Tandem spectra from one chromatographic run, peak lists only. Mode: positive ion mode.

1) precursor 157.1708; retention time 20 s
72.986 ... 0.10, 74.932 ... 0.12, 97.009 ... 0.15, 106.993 ... 0.21, 124.975 ... 0.12, 125.002 ... 0.22, 133.979 ... 0.71, 134.943 ... 0.09,
142.986 ... 1.00, 152.952 ... 0.12

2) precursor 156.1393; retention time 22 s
97.007 ... 0.13, 106.991 ... 0.12, 115.967 ... 0.11, 124.974 ... 0.19, 125.002 ... 0.11, 133.980 ... 0.55, 134.943 ... 0.17, 142.985 ... 1.00,
143.986 ... 0.12, 152.953 ... 0.11

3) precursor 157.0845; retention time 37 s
78.997 ... 0.08, 97.010 ... 0.13, 106.964 ... 0.08, 106.992 ... 0.08, 124.975 ... 0.14, 125.002 ... 0.12, 133.981 ... 0.52, 142.985 ... 1.00,
143.985 ... 0.09, 152.955 ... 0.09

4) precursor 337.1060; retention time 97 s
269.923 ... 0.14, 276.907 ... 0.23, 290.899 ... 0.18, 294.920 ... 1.00, 295.920 ... 0.18, 308.910 ... 0.24, 312.930 ... 0.82, 313.929 ... 0.14,
331.215 ... 0.12, 337.104 ... 0.28

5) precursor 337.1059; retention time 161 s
269.921 ... 0.14, 276.909 ... 0.37, 290.900 ... 0.13, 294.919 ... 1.00, 295.917 ... 0.16, 299.906 ... 0.18, 308.908 ... 0.35, 312.930 ... 0.77,
313.927 ... 0.21, 337.107 ... 0.30

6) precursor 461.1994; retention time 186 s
368.889 ... 0.06, 398.859 ... 0.03, 428.853 ... 0.06, 440.836 ... 0.02, 446.864 ... 0.05, 459.181 ... 0.16, 461.199 ... 1.00

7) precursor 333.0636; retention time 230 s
108.044 ... 0.06, 248.939 ... 0.06, 276.913 ... 0.07, 281.908 ... 0.05, 290.891 ... 0.05, 292.902 ... 0.05, 294.919 ... 0.35, 312.928 ... 0.33,
331.210 ... 0.06, 333.062 ... 1.00

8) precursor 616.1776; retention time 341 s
498.154 ... 0.01, 555.171 ... 0.02, 557.165 ... 0.30, 558.168 ... 0.12, 559.167 ... 0.02, 614.182 ... 0.08, 616.178 ... 1.00

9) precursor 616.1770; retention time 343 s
555.167 ... 0.02, 557.164 ... 0.28, 558.167 ... 0.11, 559.170 ... 0.02, 614.182 ... 0.07, 616.177 ... 1.00

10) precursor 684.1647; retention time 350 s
521.142 ... 0.51, 522.146 ... 0.19, 539.151 ... 0.11, 579.140 ... 0.10, 594.170 ... 0.47, 595.177 ... 0.24, 612.183 ... 0.09, 656.170 ... 1.00,
657.176 ... 0.44, 658.168 ... 0.09

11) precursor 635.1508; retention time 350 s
557.164 ... 0.16, 558.166 ... 0.08, 614.187 ... 0.10, 616.093 ... 0.07, 616.179 ... 1.00, 617.176 ... 0.27, 618.185 ... 0.06, 633.177 ... 0.10

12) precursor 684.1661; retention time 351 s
521.141 ... 0.51, 522.142 ... 0.16, 594.169 ... 0.46, 595.159 ... 0.11, 612.177 ... 0.12, 613.191 ... 0.10, 656.172 ... 1.00, 657.176 ... 0.44,
680.464 ... 0.17, 681.468 ... 0.13

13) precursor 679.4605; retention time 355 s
184.075 ... 0.02, 573.983 ... 0.02, 594.171 ... 0.03, 616.172 ... 0.04, 656.163 ... 0.03, 679.461 ... 1.00

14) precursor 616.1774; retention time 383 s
184.076 ... 0.04, 413.975 ... 0.04, 477.997 ... 0.04, 540.005 ... 0.08, 543.429 ... 0.03, 557.164 ... 0.26, 558.015 ... 0.04, 558.167 ... 0.10,
614.176 ... 0.07, 616.176 ... 1.00

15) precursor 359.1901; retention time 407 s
146.998 ... 0.07, 148.005 ... 0.06, 201.045 ... 0.05, 202.053 ... 0.06, 247.066 ... 0.09, 254.084 ... 0.12, 265.078 ... 0.08, 341.180 ... 0.78,
342.183 ... 0.19, 359.189 ... 1.00

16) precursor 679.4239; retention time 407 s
184.074 ... 0.22, 283.266 ... 0.12, 341.181 ... 0.36, 359.191 ... 1.00, 360.195 ... 0.29, 361.193 ... 0.05, 377.201 ... 0.58, 378.207 ... 0.12,
476.237 ... 0.05, 600.224 ... 0.08

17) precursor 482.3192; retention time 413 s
283.265 ... 1.00, 284.268 ... 0.28, 341.307 ... 0.32, 342.310 ... 0.10

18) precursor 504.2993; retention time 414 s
102.092 ... 0.09, 283.264 ... 1.00, 284.268 ... 0.22, 341.305 ... 0.05, 380.319 ... 0.08, 504.294 ... 0.26

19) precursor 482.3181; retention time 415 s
283.264 ... 1.00, 284.268 ... 0.21, 341.305 ... 0.22, 342.310 ... 0.05, 482.314 ... 0.06

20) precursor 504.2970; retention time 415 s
102.092 ... 0.09, 283.264 ... 1.00, 284.269 ... 0.18, 341.305 ... 0.05, 380.316 ... 0.05, 504.298 ... 0.20

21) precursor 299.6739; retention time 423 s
104.108 ... 0.59, 112.991 ... 0.33, 131.003 ... 0.28, 136.931 ... 0.59, 154.943 ... 0.77, 172.953 ... 0.60, 184.074 ... 1.00, 190.963 ... 0.54,
216.980 ... 0.35, 228.979 ... 0.64

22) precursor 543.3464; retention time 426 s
86.097 ... 0.05, 104.108 ... 0.40, 146.983 ... 0.14, 341.305 ... 0.21, 487.280 ... 1.00, 488.285 ... 0.16, 506.362 ... 0.07

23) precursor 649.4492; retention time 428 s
104.108 ... 0.02, 184.075 ... 0.33, 488.806 ... 0.02, 618.156 ... 0.02, 633.178 ... 0.02, 647.193 ... 0.02, 647.699 ... 0.02, 649.451 ... 1.00

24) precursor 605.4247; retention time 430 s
86.092 ... 0.01, 104.110 ... 0.02, 184.074 ... 0.15, 473.307 ... 0.02, 474.310 ... 0.01, 477.234 ... 0.01, 605.424 ... 1.00

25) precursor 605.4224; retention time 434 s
184.076 ... 0.20, 264.268 ... 0.04, 605.425 ... 1.00

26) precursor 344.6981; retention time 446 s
125.002 ... 0.10, 163.016 ... 0.14, 184.074 ... 0.11, 201.081 ... 0.09, 211.066 ... 0.19, 217.076 ... 0.17, 229.076 ... 0.36, 247.087 ... 1.00,
248.090 ... 0.10, 283.263 ... 0.13

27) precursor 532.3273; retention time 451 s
102.091 ... 0.09, 311.296 ... 1.00, 312.299 ... 0.24, 408.343 ... 0.07, 532.328 ... 0.31

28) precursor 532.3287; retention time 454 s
102.092 ... 0.12, 311.296 ... 1.00, 312.299 ... 0.22, 408.343 ... 0.06, 532.329 ... 0.33

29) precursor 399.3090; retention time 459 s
86.097 ... 0.02, 163.017 ... 0.02, 198.970 ... 0.02, 216.978 ... 0.03, 258.043 ... 0.02, 311.298 ... 0.02, 319.195 ... 0.04, 331.215 ... 0.04,
337.207 ... 0.11, 399.309 ... 1.00

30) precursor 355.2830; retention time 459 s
184.074 ... 0.09, 264.270 ... 0.05, 285.175 ... 0.11, 303.183 ... 0.21, 317.179 ... 0.16, 318.186 ... 0.04, 321.200 ... 0.05, 335.190 ... 0.29,
355.283 ... 1.00

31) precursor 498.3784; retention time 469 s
198.965 ... 0.16, 216.980 ... 0.23, 258.042 ... 0.17, 264.270 ... 0.21, 362.263 ... 0.61, 362.760 ... 0.31, 371.266 ... 1.00, 371.769 ... 0.53,
380.271 ... 0.41, 380.769 ... 0.17

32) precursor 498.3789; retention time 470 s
184.075 ... 0.18, 216.978 ... 0.19, 264.268 ... 0.32, 362.263 ... 0.55, 362.763 ... 0.30, 371.267 ... 1.00, 371.768 ... 0.50, 372.269 ... 0.23,
380.269 ... 0.37, 380.775 ... 0.19

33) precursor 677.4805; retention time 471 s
184.073 ... 0.73, 677.481 ... 1.00

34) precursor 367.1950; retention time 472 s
115.981 ... 0.06, 227.060 ... 0.09, 300.889 ... 0.05, 367.196 ... 1.00

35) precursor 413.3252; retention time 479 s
184.074 ... 0.07, 216.979 ... 0.06, 264.269 ... 0.11, 311.295 ... 0.17, 337.209 ... 0.07, 339.224 ... 0.07, 362.263 ... 0.06, 371.266 ... 0.12,
371.770 ... 0.07, 413.325 ... 1.00

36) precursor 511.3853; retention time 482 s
216.980 ... 0.20, 248.148 ... 0.10, 258.041 ... 0.21, 264.269 ... 0.35, 362.260 ... 0.51, 362.762 ... 0.28, 371.266 ... 1.00, 371.767 ... 0.60,
380.271 ... 0.46, 380.772 ... 0.28

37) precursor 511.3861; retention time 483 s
180.958 ... 0.15, 216.979 ... 0.13, 258.043 ... 0.19, 264.267 ... 0.26, 362.260 ... 0.53, 362.761 ... 0.25, 371.266 ... 1.00, 371.768 ... 0.45,
380.270 ... 0.41, 380.776 ... 0.16

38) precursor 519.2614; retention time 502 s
264.270 ... 0.03, 362.260 ... 0.05, 362.760 ... 0.02, 371.265 ... 0.15, 371.767 ... 0.05, 380.272 ... 0.05, 380.778 ... 0.02, 475.216 ... 0.02,
516.392 ... 0.02, 519.261 ... 1.00

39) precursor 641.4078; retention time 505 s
255.232 ... 0.02, 283.264 ... 0.10, 311.296 ... 0.03, 362.256 ... 0.02, 371.266 ... 0.12, 371.761 ... 0.02, 638.397 ... 0.02, 639.391 ... 0.19,
641.409 ... 1.00

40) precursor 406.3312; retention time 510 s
184.073 ... 0.07, 321.208 ... 0.13, 337.107 ... 0.10, 339.222 ... 1.00, 340.224 ... 0.16, 357.231 ... 0.52, 358.233 ... 0.11, 360.322 ... 0.16,
361.329 ... 0.05, 406.333 ... 0.08

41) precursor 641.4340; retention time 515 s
255.230 ... 0.04, 283.268 ... 0.06, 311.299 ... 0.03, 639.364 ... 0.03, 639.400 ... 0.08, 641.435 ... 1.00

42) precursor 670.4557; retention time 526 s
175.134 ... 0.03, 184.069 ... 0.02, 311.261 ... 0.08, 668.616 ... 0.03, 670.456 ... 1.00

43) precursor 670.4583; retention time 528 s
184.076 ... 0.03, 283.266 ... 0.06, 311.258 ... 0.04, 311.297 ... 0.04, 670.458 ... 1.00

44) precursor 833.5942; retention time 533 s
146.982 ... 0.11, 184.074 ... 1.00, 185.077 ... 0.05, 207.999 ... 0.05, 649.518 ... 0.12, 650.521 ... 0.05, 651.530 ... 0.04, 773.509 ... 0.10,
833.587 ... 0.11

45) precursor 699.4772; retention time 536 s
184.074 ... 1.00, 185.077 ... 0.05, 311.296 ... 0.05, 337.274 ... 0.13, 364.257 ... 0.05, 699.478 ... 0.68

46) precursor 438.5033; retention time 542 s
242.287 ... 0.02, 438.504 ... 1.00

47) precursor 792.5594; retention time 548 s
146.982 ... 0.14, 184.074 ... 1.00, 185.076 ... 0.09, 599.501 ... 0.05, 605.548 ... 0.11, 651.535 ... 0.39, 652.537 ... 0.21, 735.460 ... 0.05,
745.479 ... 0.05, 782.568 ... 0.07

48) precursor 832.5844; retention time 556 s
146.983 ... 1.00, 184.075 ... 0.54, 647.502 ... 0.79, 648.506 ... 0.39, 649.515 ... 0.71, 650.519 ... 0.34, 771.493 ... 0.65, 773.509 ... 0.63,
830.569 ... 0.93, 832.582 ... 0.98

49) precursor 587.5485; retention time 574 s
586.047 ... 0.02, 587.549 ... 1.00

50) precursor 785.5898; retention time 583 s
86.097 ... 0.06, 146.982 ... 0.55, 184.074 ... 1.00, 577.519 ... 0.15, 599.499 ... 0.23, 600.505 ... 0.10, 723.493 ... 0.25, 724.497 ... 0.12,
782.565 ... 0.39, 783.570 ... 0.22

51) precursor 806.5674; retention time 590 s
146.983 ... 1.00, 184.074 ... 0.84, 601.515 ... 0.18, 623.501 ... 0.40, 625.518 ... 0.20, 747.494 ... 0.42, 748.497 ... 0.20, 749.510 ... 0.21,
804.555 ... 0.20, 806.567 ... 0.72

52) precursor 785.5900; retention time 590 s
146.983 ... 0.38, 184.074 ... 1.00, 185.078 ... 0.06, 577.519 ... 0.10, 599.500 ... 0.16, 600.503 ... 0.09, 723.494 ... 0.22, 724.495 ... 0.09,
782.565 ... 0.34, 783.569 ... 0.20

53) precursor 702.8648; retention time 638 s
90.976 ... 0.06, 158.965 ... 0.30, 184.073 ... 0.06, 226.953 ... 1.00, 227.954 ... 0.05, 265.962 ... 0.04, 294.941 ... 0.12, 362.928 ... 0.16,
430.909 ... 0.09

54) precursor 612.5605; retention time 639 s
227.203 ... 0.04, 255.233 ... 0.98, 256.238 ... 0.15, 283.265 ... 1.00, 284.267 ... 0.17, 311.295 ... 0.07, 609.403 ... 0.05, 612.555 ... 0.36

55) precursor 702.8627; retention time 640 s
90.978 ... 0.10, 158.965 ... 0.21, 226.952 ... 1.00, 294.942 ... 0.05, 362.926 ... 0.13, 430.914 ... 0.08

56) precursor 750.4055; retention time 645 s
361.277 ... 0.04, 709.380 ... 1.00, 710.384 ... 0.44, 711.382 ... 0.52, 712.384 ... 0.17

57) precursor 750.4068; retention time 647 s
361.270 ... 0.05, 709.379 ... 1.00, 710.385 ... 0.47, 711.380 ... 0.52, 712.383 ... 0.18

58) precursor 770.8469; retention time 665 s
90.976 ... 0.06, 120.967 ... 0.05, 158.964 ... 0.09, 184.074 ... 0.04, 226.952 ... 1.00, 227.956 ... 0.04, 265.966 ... 0.06, 294.940 ... 0.08,
362.927 ... 0.19, 430.914 ... 0.11

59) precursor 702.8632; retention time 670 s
90.977 ... 0.09, 158.964 ... 0.19, 226.952 ... 1.00, 362.926 ... 0.18, 430.916 ... 0.06

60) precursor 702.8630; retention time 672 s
90.977 ... 0.06, 158.966 ... 0.22, 226.952 ... 1.00, 227.954 ... 0.06, 362.927 ... 0.13, 430.915 ... 0.07

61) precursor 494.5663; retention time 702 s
90.977 ... 0.39, 158.965 ... 0.55, 226.953 ... 0.35, 492.551 ... 0.06, 494.567 ... 1.00

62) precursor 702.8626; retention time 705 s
90.977 ... 0.06, 158.965 ... 0.22, 226.952 ... 1.00, 227.953 ... 0.04, 294.941 ... 0.07, 362.930 ... 0.13, 430.912 ... 0.07

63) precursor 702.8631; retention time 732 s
90.977 ... 0.10, 158.965 ... 0.25, 184.074 ... 0.08, 226.952 ... 1.00, 294.939 ... 0.05, 339.290 ... 0.04, 362.927 ... 0.13, 430.914 ... 0.06

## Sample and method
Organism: Mus musculus
Acquired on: impact
Study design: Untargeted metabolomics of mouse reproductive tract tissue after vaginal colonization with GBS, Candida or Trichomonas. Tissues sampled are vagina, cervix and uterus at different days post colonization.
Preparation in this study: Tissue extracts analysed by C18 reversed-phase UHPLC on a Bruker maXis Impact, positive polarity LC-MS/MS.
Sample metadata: material: vagina; treatment: GBS colonization; method: C18 RP-UHPLC positive maXis Impact
MassIVE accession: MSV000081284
